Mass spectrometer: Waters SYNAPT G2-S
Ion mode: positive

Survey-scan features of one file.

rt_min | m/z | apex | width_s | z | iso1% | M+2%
13.92 | 799.6187 | 6.8e3 | 21 | - | - | -
13.92 | 763.3711 | 6.8e3 | 33 | - | - | -
13.92 | 839.2562 | 5.8e3 | 42 | - | - | -
13.92 | 763.4029 | 4.7e3 | 77 | - | - | -
13.92 | 839.2028 | 4.0e3 | 42 | - | - | -
13.92 | 841.2981 | 4.0e3 | 51 | - | - | -
13.92 | 766.8746 | 3.5e3 | 33 | - | - | -
13.92 | 811.7420 | 3.2e3 | 38 | - | - | -
13.92 | 799.4830 | 3.2e3 | 38 | - | - | -
13.92 | 843.8930 | 2.8e3 | 35 | - | - | -
13.92 | 826.2430 | 2.7e3 | 42 | - | - | -
14.00 | 839.5013 | 8.1e3 | 16 | - | - | -
14.00 | 808.6446 | 7.9e3 | 25 | - | - | -
14.00 | 835.4052 | 6.9e3 | 47 | - | - | -
14.00 | 836.4195 | 6.3e3 | 35 | - | - | -
14.00 | 839.4098 | 4.9e3 | 43 | - | - | -
14.00 | 839.3033 | 4.8e3 | 68 | - | - | -
14.00 | 809.0953 | 4.6e3 | 33 | - | - | -
14.00 | 763.2731 | 4.2e3 | 21 | - | - | -
14.00 | 844.3018 | 4.0e3 | 42 | - | - | -
14.00 | 848.4549 | 3.9e3 | 89 | - | - | -
14.00 | 771.2346 | 3.4e3 | 47 | - | - | -
14.00 | 837.9399 | 3.3e3 | 38 | - | - | -
14.00 | 794.4314 | 3.2e3 | 38 | - | - | -
14.00 | 848.1594 | 3.2e3 | 42 | - | - | -
14.00 | 841.2549 | 3.1e3 | 59 | - | - | -
14.00 | 840.3384 | 3.0e3 | 30 | - | - | -
14.00 | 812.4042 | 2.7e3 | 80 | - | - | -
14.00 | 792.9961 | 2.6e3 | 76 | - | - | -
14.00 | 770.2276 | 2.2e3 | 35 | - | - | -
14.06 | 835.2529 | 1.7e4 | 12 | 1 | 25 | -
14.06 | 835.3601 | 1.5e4 | 12 | 1 | 41 | -
14.06 | 835.0395 | 1.2e4 | 12 | - | - | -
14.06 | 835.3107 | 1.1e4 | 12 | - | - | -
14.06 | 835.1462 | 1.1e4 | 21 | 1 | 50 | -
14.06 | 808.6921 | 8.6e3 | 26 | - | - | -
14.06 | 808.8937 | 8.0e3 | 25 | - | - | -
14.06 | 793.6905 | 7.1e3 | 12 | - | - | -
14.06 | 836.5667 | 7.0e3 | 17 | - | - | -
14.06 | 793.6427 | 6.9e3 | 16 | - | - | -
14.06 | 793.3835 | 6.0e3 | 16 | - | - | -
14.06 | 835.5135 | 5.8e3 | 43 | - | - | -
14.06 | 836.0986 | 5.2e3 | 17 | - | - | -
14.06 | 808.9855 | 4.3e3 | 47 | - | - | -
14.06 | 837.6765 | 4.1e3 | 51 | - | - | -
14.06 | 836.9894 | 3.5e3 | 21 | - | - | -
14.06 | 845.6580 | 3.5e3 | 46 | 2 | 157 | -
14.06 | 809.7911 | 3.3e3 | 33 | - | - | -
14.12 | 835.1964 | 7.7e3 | 21 | - | - | -
14.12 | 835.5630 | 4.2e3 | 21 | - | - | -
14.12 | 838.6633 | 4.0e3 | 26 | - | - | -
14.12 | 837.3040 | 3.8e3 | 38 | - | - | -
14.12 | 839.0303 | 3.6e3 | 25 | - | - | -
14.12 | 838.8297 | 2.8e3 | 38 | - | - | -
14.21 | 769.3258 | 5.5e3 | 80 | - | - | -
14.27 | 833.2491 | 4.4e3 | 38 | - | - | -
14.27 | 799.6631 | 3.8e3 | 43 | - | - | -
14.27 | 836.1655 | 3.6e3 | 30 | - | - | -
14.27 | 837.0900 | 3.5e3 | 35 | - | - | -
14.27 | 839.6837 | 3.1e3 | 38 | - | - | -
14.35 | 548.8007 | 5.3e3 | 21 | 2 | 66 | -
14.35 | 848.5502 | 2.8e3 | 51 | - | - | -
14.35 | 842.8892 | 2.6e3 | 59 | - | - | -
14.41 | 792.0719 | 1.6e4 | 21 | 2 | 48 | -
14.41 | 679.2061 | 1.3e4 | 21 | - | - | -
14.41 | 791.9039 | 1.2e4 | 21 | 3 | 110 | -
14.41 | 679.0622 | 1.2e4 | 25 | - | - | -
14.41 | 792.4039 | 1.0e4 | 35 | - | - | -
14.41 | 678.9196 | 8.7e3 | 21 | - | - | -
14.41 | 814.4038 | 6.8e3 | 30 | - | - | -
14.41 | 830.9912 | 5.7e3 | 59 | - | - | -
14.41 | 705.1303 | 4.3e3 | 37 | 3 | 83 | -
14.41 | 814.4782 | 3.7e3 | 43 | - | - | -
14.41 | 848.2552 | 3.7e3 | 59 | - | - | -
14.41 | 819.4319 | 2.4e3 | 54 | - | - | -
14.50 | 679.3499 | 7.1e3 | 21 | - | - | -
14.50 | 848.1557 | 6.2e3 | 51 | - | - | -
14.50 | 803.8979 | 5.7e3 | 42 | - | - | -
14.50 | 803.5998 | 4.3e3 | 38 | - | - | -
14.50 | 815.5955 | 4.2e3 | 38 | - | - | -
14.50 | 839.1881 | 3.8e3 | 37 | - | - | -
14.50 | 825.0471 | 3.7e3 | 35 | - | - | -
14.50 | 846.5603 | 3.5e3 | 47 | - | - | -
14.50 | 821.3842 | 3.5e3 | 38 | - | - | -
14.50 | 705.3800 | 3.2e3 | 68 | - | - | -
14.50 | 842.4046 | 3.0e3 | 30 | - | - | -
14.50 | 771.0431 | 2.9e3 | 63 | - | - | -
14.50 | 781.5139 | 2.7e3 | 30 | - | - | -
14.50 | 771.1598 | 2.4e3 | 33 | - | - | -
14.50 | 803.4004 | 2.2e3 | 43 | - | - | -
14.56 | 803.7999 | 6.1e3 | 21 | - | - | -
14.56 | 791.7447 | 4.0e3 | 35 | - | - | -
14.56 | 834.0048 | 4.0e3 | 30 | - | - | -
14.56 | 803.4950 | 4.0e3 | 35 | - | - | -
14.56 | 705.3107 | 3.3e3 | 51 | - | - | -
14.56 | 830.2502 | 3.1e3 | 59 | - | - | -
14.56 | 848.0580 | 3.1e3 | 110 | - | - | -
14.56 | 849.8518 | 3.0e3 | 89 | - | - | -
14.56 | 824.6285 | 2.4e3 | 37 | - | - | -
14.56 | 824.6895 | 2.1e3 | 30 | - | - | -
